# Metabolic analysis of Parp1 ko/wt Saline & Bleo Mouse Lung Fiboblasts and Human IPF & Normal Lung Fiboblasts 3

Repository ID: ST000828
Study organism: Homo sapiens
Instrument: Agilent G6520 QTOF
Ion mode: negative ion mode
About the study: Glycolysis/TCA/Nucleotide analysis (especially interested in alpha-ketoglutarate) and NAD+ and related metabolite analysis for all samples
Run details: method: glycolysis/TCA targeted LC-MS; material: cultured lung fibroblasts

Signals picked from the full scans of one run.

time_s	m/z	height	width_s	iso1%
1625	488.279	6.0e2	8	-
1626	470.252	9.4e2	32	-
1627	236.177	5.8e2	13	-
1628	635.357	6.8e2	21	-
1629	856.983	7.4e2	32	-
1629	209.068	5.9e2	6	-
1630	279.231	6.9e2	42	-
1631	281.247	1.7e3	30	-
1631	663.351	6.6e2	22	-
1632	351.220	1.2e3	23	-
1632	433.294	1.1e3	30	-
1632	299.002	6.6e2	4	-
1633	265.146	9.0e2	37	-
1633	503.273	7.8e2	24	-
1633	416.267	6.0e2	15	-
1634	487.283	1.5e3	61	-
1635	156.944	8.3e2	6	-
1635	1063.003	7.6e2	6	-
1635	515.279	6.6e2	23	-
1635	249.159	6.5e2	6	-
1637	130.086	7.1e2	14	-
1637	661.370	6.7e2	51	-
1638	437.269	6.1e2	17	-
1639	263.052	9.2e2	27	-
1639	192.070	6.2e2	13	-
1639	325.019	5.8e2	6	-
1639	663.340	5.8e2	15	-
1639	607.380	5.7e2	26	-
1640	488.284	7.2e2	17	-
1640	463.283	6.1e2	19	-
1641	173.958	1.7e3	31	-
1641	236.173	6.4e2	28	-
1641	257.818	5.9e2	21	-
1642	305.023	1.1e3	12	-
1642	116.969	1.0e3	27	-
1642	693.963	7.1e2	10	-
1643	728.996	1.4e3	6	-
1643	227.201	1.3e3	50	-
1643	151.056	1.3e3	6	-
1643	253.217	1.2e3	19	-
1643	345.012	1.1e3	8	-
1643	1046.005	1.0e3	7	-
1643	796.021	9.2e2	22	-
1643	387.020	8.6e2	9	-
1643	1092.143	7.7e2	4	-
1643	882.021	6.5e2	51	-
1644	305.017	1.2e3	12	-
1644	255.822	6.4e2	13	-
1644	635.359	5.8e2	10	-
1645	482.250	6.3e2	19	-
1646	121.031	8.9e2	14	-
1646	1148.208	5.7e2	9	-
1647	312.904	8.4e2	12	-
1647	209.932	7.9e2	22	-
1647	136.890	5.9e2	14	-
1648	258.918	1.4e3	11	-
1648	856.976	1.2e3	29	-
1648	174.987	9.8e2	15	-
1648	1008.001	8.3e2	18	-
1648	330.913	7.1e2	4	-
1648	199.167	5.8e2	10	-
1651	271.082	5.8e2	13	-
1652	143.107	1.1e3	88	-
1652	909.044	6.2e2	9	-
1652	280.979	5.8e2	15	-
1653	257.820	7.5e2	7	-
1653	909.057	6.9e2	20	-
1653	994.028	6.5e2	39	-
1653	1005.005	6.0e2	16	-
1653	242.177	5.9e2	9	-
1654	325.016	7.9e2	12	-
1654	299.006	7.8e2	9	-
1654	234.924	7.5e2	12	-
1654	1010.017	7.5e2	30	-
1654	339.022	6.2e2	11	-
1655	193.055	1.4e3	9	-
1655	219.845	5.8e2	17	-
1656	959.516	9.1e2	27	-
1656	183.005	6.2e2	34	-
1656	345.089	6.1e2	14	-
1656	242.215	5.8e2	14	-
1657	253.218	1.4e3	7	-
1657	258.921	1.4e3	9	-
1657	693.973	9.5e2	34	-
1657	345.013	9.2e2	4	-
1657	194.907	8.2e2	13	-
1657	357.928	8.2e2	17	-
1657	195.028	7.9e2	27	-
1658	285.101	1.5e3	10	-
1658	513.294	7.0e2	28	-
1659	257.817	7.1e2	22	-
1659	423.092	6.9e2	30	-
1659	177.042	6.1e2	7	-
1659	316.060	6.1e2	14	-
1660	174.958	1.2e3	5	-
1661	1008.000	7.4e2	8	-
1662	235.182	1.3e3	10	-
1662	958.514	8.3e2	20	-
1662	339.033	7.9e2	8	-
1662	723.503	6.3e2	31	57
